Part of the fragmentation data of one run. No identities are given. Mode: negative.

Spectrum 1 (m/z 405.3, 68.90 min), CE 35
- ++++ (over 70%): 311.0 389.4
- +++ (30 to 70%): 343.4 361.2
- ++ (10 to 30%): 293.0 363.1 388.8
- + (up to 10%): 271.9 287.5 294.2 312.0 312.8 329.5 357.9 370.3 371.2 390.4

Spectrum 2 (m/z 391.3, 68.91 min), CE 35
- ++++ (over 70%): 345.2
- ++ (10 to 30%): 327.3 347.0 373.4
- + (up to 10%): 150.7 249.4 275.4 295.0 299.9 331.0 337.1 353.3 355.4 363.1 374.1

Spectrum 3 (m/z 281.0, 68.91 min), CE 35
- ++++ (over 70%): 263.2 265.1
- +++ (30 to 70%): 237.0
- ++ (10 to 30%): 97.2 195.0 235.0 239.4
- + (up to 10%): 93.0 121.8 136.9 153.1 158.7 164.8 185.2 209.1 211.2 213.0 219.3 225.3 230.9

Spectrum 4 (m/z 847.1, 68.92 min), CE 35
- ++++ (over 70%): 516.0
- +++ (30 to 70%): 761.0 765.5 829.2
- ++ (10 to 30%): 514.2 731.2 788.9 793.5
- + (up to 10%): 321.9 517.0 558.7 640.3 674.8 709.9 785.4 810.5 812.6 818.8 819.7 824.2 840.3

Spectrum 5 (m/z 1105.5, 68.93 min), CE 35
- ++++ (over 70%): 1077.5 1086.1 1087.8
- +++ (30 to 70%): 1025.3 1046.7 1100.3
- ++ (10 to 30%): 643.7 1087.0

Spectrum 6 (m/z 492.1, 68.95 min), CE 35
- ++++ (over 70%): 456.2
- +++ (30 to 70%): 454.2 455.2
- ++ (10 to 30%): 445.5
- + (up to 10%): 407.0 446.5 448.2 473.5

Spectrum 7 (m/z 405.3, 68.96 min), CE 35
- ++++ (over 70%): 310.8 389.3
- +++ (30 to 70%): 343.3 361.4
- ++ (10 to 30%): 360.8 363.2
- + (up to 10%): 236.1 291.0 312.0 329.3 349.2 372.1 390.1

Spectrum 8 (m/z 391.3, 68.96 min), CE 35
- ++++ (over 70%): 345.3
- ++ (10 to 30%): 327.3 344.6 355.1 373.1
- + (up to 10%): 245.2 249.4 277.3 283.1 297.0 299.4 329.5 333.1 337.2 346.8 348.9 353.5 361.3 371.2 374.7 375.4 391.2

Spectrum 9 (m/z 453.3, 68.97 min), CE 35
- ++++ (over 70%): 407.4
- + (up to 10%): 200.9 391.8 415.1 417.1 435.1 444.5

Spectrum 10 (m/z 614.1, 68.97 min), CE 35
- ++++ (over 70%): 596.4
- +++ (30 to 70%): 515.8 517.5 546.5 552.6 567.2 568.2 585.4
- ++ (10 to 30%): 224.8 256.9 262.5 531.7 549.5 554.1 555.8 569.4 571.3
- + (up to 10%): 534.2 576.4 605.8

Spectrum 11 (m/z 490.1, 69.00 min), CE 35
- ++++ (over 70%): 454.3
- + (up to 10%): 444.1 453.6

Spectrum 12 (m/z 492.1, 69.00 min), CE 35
- ++++ (over 70%): 456.2
- +++ (30 to 70%): 454.3 455.2
- ++ (10 to 30%): 445.4
- + (up to 10%): 418.0 429.2 446.4 473.9

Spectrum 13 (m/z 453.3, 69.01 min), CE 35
- ++++ (over 70%): 407.4
- + (up to 10%): 165.1 200.9 224.4 366.5 418.3 435.1

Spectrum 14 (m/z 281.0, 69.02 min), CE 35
- ++++ (over 70%): 263.1
- +++ (30 to 70%): 237.1 265.1
- ++ (10 to 30%): 113.2 209.3 221.3 234.7 245.0 253.3
- + (up to 10%): 125.1 138.9 141.1 142.3 167.2 183.2 184.8 213.4 237.8

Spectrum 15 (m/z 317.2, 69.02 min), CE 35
- ++++ (over 70%): 299.3
- + (up to 10%): 271.0 301.1

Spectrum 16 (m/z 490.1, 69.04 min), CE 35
- ++++ (over 70%): 454.3
- + (up to 10%): 444.1 452.5 453.6

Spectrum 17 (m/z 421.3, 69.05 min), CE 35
- ++++ (over 70%): 357.4
- +++ (30 to 70%): 325.3 339.2 375.2
- ++ (10 to 30%): 385.1 403.2
- + (up to 10%): 124.9 185.2 243.1 263.2 275.2 285.4 307.0 323.1 359.4 363.4 374.4 378.0 383.2 386.3 403.8 413.2 415.4

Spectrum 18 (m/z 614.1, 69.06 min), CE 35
- ++++ (over 70%): 567.9
- +++ (30 to 70%): 571.1 591.0
- ++ (10 to 30%): 418.1 543.7 570.0 574.6 586.0 587.1 605.1
- + (up to 10%): 281.8 518.2 538.7 545.1 545.9 546.7 567.1 587.8 595.8 596.7 614.2

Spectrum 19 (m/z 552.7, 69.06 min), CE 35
- ++++ (over 70%): 456.3
- +++ (30 to 70%): 221.8
- ++ (10 to 30%): 457.4 514.3 516.2
- + (up to 10%): 203.9 220.0 223.0 454.2 460.1 462.8 477.2 479.3 485.6 506.3 507.2 508.5 515.4 517.3 523.1 534.1 535.1

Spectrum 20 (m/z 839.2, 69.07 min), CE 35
- ++++ (over 70%): 411.2
- +++ (30 to 70%): 340.6 821.0
- ++ (10 to 30%): 284.2 399.4 541.1 598.4 652.7 707.0 766.9 771.1 772.5 792.3
- + (up to 10%): 433.8 446.0 593.0 820.1

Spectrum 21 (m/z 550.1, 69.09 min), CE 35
- ++++ (over 70%): 219.9 454.3
- +++ (30 to 70%): 514.1
- ++ (10 to 30%): 201.9
- + (up to 10%): 166.9 342.4 386.1 464.0 488.5 490.6 502.1 503.3 504.2 505.6 508.7 532.1 532.8 539.6

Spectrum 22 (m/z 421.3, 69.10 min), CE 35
- ++++ (over 70%): 357.3 375.1
- +++ (30 to 70%): 325.3
- ++ (10 to 30%): 339.3 341.5 353.1 384.8 403.0
- + (up to 10%): 131.2 182.9 189.3 261.9 272.2 293.3 307.4 313.4 323.5 331.1 337.1 347.0 362.0 377.7 378.5 384.0 385.4 387.3 393.4 405.1

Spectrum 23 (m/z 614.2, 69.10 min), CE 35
- ++++ (over 70%): 568.0 596.5
- +++ (30 to 70%): 461.6 570.4 576.3 578.3 595.2
- ++ (10 to 30%): 230.9 387.4 428.4 444.4 511.0 518.0 522.7 566.6 569.6 591.0 592.1 597.3
- + (up to 10%): 330.3 487.1

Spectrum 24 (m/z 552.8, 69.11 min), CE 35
- ++++ (over 70%): 221.8 456.3
- ++ (10 to 30%): 203.9 455.5 514.3 515.4 516.2 534.4
- + (up to 10%): 220.0 222.8 356.0 424.2 438.9 454.1 457.3 460.1 479.8 484.0 489.4 495.2 506.5 507.6 508.4 529.5 530.6 531.9 535.1

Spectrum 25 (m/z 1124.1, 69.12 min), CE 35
- ++++ (over 70%): 1105.8
- +++ (30 to 70%): 986.0 1107.0 1109.3
- + (up to 10%): 1113.9

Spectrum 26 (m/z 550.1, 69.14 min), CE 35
- ++++ (over 70%): 219.9 454.2
- +++ (30 to 70%): 514.1
- ++ (10 to 30%): 201.9
- + (up to 10%): 167.0 277.3 281.8 452.4 482.0 493.0 503.9 504.5 512.3 518.3 532.0 536.8

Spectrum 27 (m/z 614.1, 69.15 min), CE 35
- ++++ (over 70%): 596.0
- +++ (30 to 70%): 280.0 341.2 345.8 385.8 518.5 568.2 577.7 578.4 586.2
- ++ (10 to 30%): 255.0 325.1 386.8 499.2 529.1 530.1 541.3 546.2 555.2 592.0 599.6
- + (up to 10%): 271.0 403.1 517.5 526.4 557.6 567.2

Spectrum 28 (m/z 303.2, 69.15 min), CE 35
- ++++ (over 70%): 285.2
- + (up to 10%): 287.2

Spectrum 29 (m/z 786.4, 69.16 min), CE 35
- ++++ (over 70%): 456.3
- ++ (10 to 30%): 454.3 455.3 748.9 768.3
- + (up to 10%): 357.3 385.4 452.4 696.2 740.0 743.2 744.2 749.6 750.7 759.6 773.5

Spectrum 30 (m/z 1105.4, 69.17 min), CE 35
- ++++ (over 70%): 894.2 1062.3
- +++ (30 to 70%): 1065.9
- ++ (10 to 30%): 907.0 1086.0 1088.4

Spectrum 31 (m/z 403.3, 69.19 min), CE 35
- ++++ (over 70%): 357.2
- ++ (10 to 30%): 339.4 385.1
- + (up to 10%): 204.0 233.3 256.3 258.9 289.2 293.0 303.3 307.2 335.2 338.8 366.8 372.8 385.7 387.3

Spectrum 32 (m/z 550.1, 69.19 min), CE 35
- ++++ (over 70%): 221.8 456.3
- ++ (10 to 30%): 204.0 506.2 514.1 516.3
- + (up to 10%): 167.0 201.8 202.9 220.0 285.2 454.1 455.2 457.8 460.3 479.0 480.6 483.7 485.1 490.4 496.3 507.2 514.7 529.3 533.6 534.6 536.5

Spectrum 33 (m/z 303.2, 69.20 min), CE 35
- ++++ (over 70%): 285.3
- + (up to 10%): 287.3

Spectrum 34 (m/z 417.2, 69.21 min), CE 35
- ++++ (over 70%): 353.2
- +++ (30 to 70%): 371.0 399.3
- ++ (10 to 30%): 289.4 335.3 373.5
- + (up to 10%): 244.5 257.3 269.8 301.2 303.3 321.9 331.2 341.3 343.8 345.8 347.4 349.1 355.2 357.6 379.2 381.1 385.6 389.3 390.0

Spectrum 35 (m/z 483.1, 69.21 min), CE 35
- ++++ (over 70%): 436.8 464.5 465.4
- +++ (30 to 70%): 387.1 446.3 447.4
- ++ (10 to 30%): 212.6 327.4 362.1 371.0 394.2 407.3 409.1 456.0 463.5
- + (up to 10%): 167.1 214.1 268.8 291.1 339.1 353.1 389.4 398.0 398.9 433.7 437.5 439.3 442.0

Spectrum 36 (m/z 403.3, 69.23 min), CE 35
- ++++ (over 70%): 357.2
- +++ (30 to 70%): 339.3 385.2
- + (up to 10%): 241.9 247.0 265.7 271.2 289.3 330.9 335.0 338.2 359.0 367.9 369.2 371.4 387.7 397.2

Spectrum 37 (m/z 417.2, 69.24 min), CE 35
- ++++ (over 70%): 353.3 371.1
- ++ (10 to 30%): 373.0 379.3 399.3
- + (up to 10%): 201.0 217.2 244.1 255.1 275.0 311.5 315.6 345.3 373.8 380.3 381.4 387.7 389.1 400.3 401.1 411.0 412.6

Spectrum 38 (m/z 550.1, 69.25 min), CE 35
- ++++ (over 70%): 456.3
- +++ (30 to 70%): 221.8
- ++ (10 to 30%): 203.9 506.3 514.0 516.1
- + (up to 10%): 219.9 221.0 451.1 454.3 504.5 520.0

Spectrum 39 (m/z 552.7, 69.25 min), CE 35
- ++++ (over 70%): 221.9 456.2
- +++ (30 to 70%): 516.2
- ++ (10 to 30%): 454.2 514.1 517.2 534.6
- + (up to 10%): 201.9 204.1 219.9 220.9 224.0 293.4 356.1 404.0 408.8 451.4 457.3 459.9 469.0 498.0 506.5 507.4 508.6 509.3 524.3 535.4 553.1

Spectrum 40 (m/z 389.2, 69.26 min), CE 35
- ++++ (over 70%): 371.3
- +++ (30 to 70%): 343.2
- ++ (10 to 30%): 199.2 245.0 247.2 289.3 303.2 320.9 353.2 372.3 373.2
- + (up to 10%): 204.9 213.2 219.2 227.2 259.3 261.2 273.2 275.5 287.4 293.0 327.2 328.6 329.3 346.0 348.7 355.3 358.4

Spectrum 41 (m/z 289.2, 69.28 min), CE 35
- ++++ (over 70%): 271.2
- + (up to 10%): 273.1

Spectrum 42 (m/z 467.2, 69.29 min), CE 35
- ++++ (over 70%): 449.5
- +++ (30 to 70%): 420.6
- ++ (10 to 30%): 184.9 278.8 321.0 372.3 387.4 403.3 409.1 424.0 448.8 450.3
- + (up to 10%): 151.1 201.1 251.4 285.1 341.0 389.5 392.9 399.2 405.2 413.5 421.4 423.4 431.4 432.1 440.9 466.9

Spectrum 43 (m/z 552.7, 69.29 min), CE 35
- ++++ (over 70%): 221.8 456.3
- ++ (10 to 30%): 203.7 223.0 457.2 514.3 516.3 534.4
- + (up to 10%): 167.1 178.8 219.9 220.8 364.4 366.5 411.3 454.5 484.5 501.0 506.5 507.3 509.6 515.3 521.3

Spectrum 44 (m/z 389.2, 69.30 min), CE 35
- ++++ (over 70%): 371.3
- +++ (30 to 70%): 343.1
- ++ (10 to 30%): 353.5 372.4 373.3
- + (up to 10%): 142.9 171.2 173.1 187.1 215.2 219.2 238.9 245.4 247.1 271.2 275.2 287.3 289.4 295.2 303.3 311.6 325.1 327.3 331.3 345.2 346.0 359.2 361.0

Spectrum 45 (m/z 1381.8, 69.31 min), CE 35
- ++++ (over 70%): 1363.4
- +++ (30 to 70%): 1269.9

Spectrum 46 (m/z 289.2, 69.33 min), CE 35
- ++++ (over 70%): 271.2
- + (up to 10%): 273.3

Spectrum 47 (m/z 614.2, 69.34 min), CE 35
- ++++ (over 70%): 453.4 540.2 545.9 567.9 570.3 596.8 604.4 614.2
- +++ (30 to 70%): 226.3 313.1 428.2 458.1 516.2 517.3 572.2 588.8 595.5
- ++ (10 to 30%): 273.9 303.0 443.6 485.4 525.0 551.1 579.3 594.0

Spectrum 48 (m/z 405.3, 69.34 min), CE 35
- ++++ (over 70%): 360.3
- +++ (30 to 70%): 311.1 342.3 388.9
- ++ (10 to 30%): 293.0 388.0
- + (up to 10%): 182.7 294.5 305.2 352.3 359.4 364.0 370.2 373.4 391.2 392.1

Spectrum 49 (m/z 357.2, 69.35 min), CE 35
- ++++ (over 70%): 339.3
- ++ (10 to 30%): 311.2 323.3 341.4
- + (up to 10%): 140.1 157.1 185.2 187.1 198.9 215.2 227.2 229.2 243.3 257.2 271.3 285.4 289.2 299.3 313.2 315.4

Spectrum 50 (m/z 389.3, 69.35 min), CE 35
- ++++ (over 70%): 371.3
- +++ (30 to 70%): 343.1
- ++ (10 to 30%): 325.4 331.0 372.4
- + (up to 10%): 129.1 145.2 159.1 171.0 186.9 191.1 215.0 219.2 227.1 233.4 247.4 261.3 275.0 281.0 289.3 303.2 317.3 320.7 339.3 351.2 353.4 369.2 373.3

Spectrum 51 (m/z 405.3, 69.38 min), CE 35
- ++++ (over 70%): 359.2
- ++ (10 to 30%): 341.5
- + (up to 10%): 369.9 386.7 387.4

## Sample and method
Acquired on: LTQ-FT (Thermo Fisher Scientific)
Run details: blank injection
Data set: LC-MS analysis of parsley
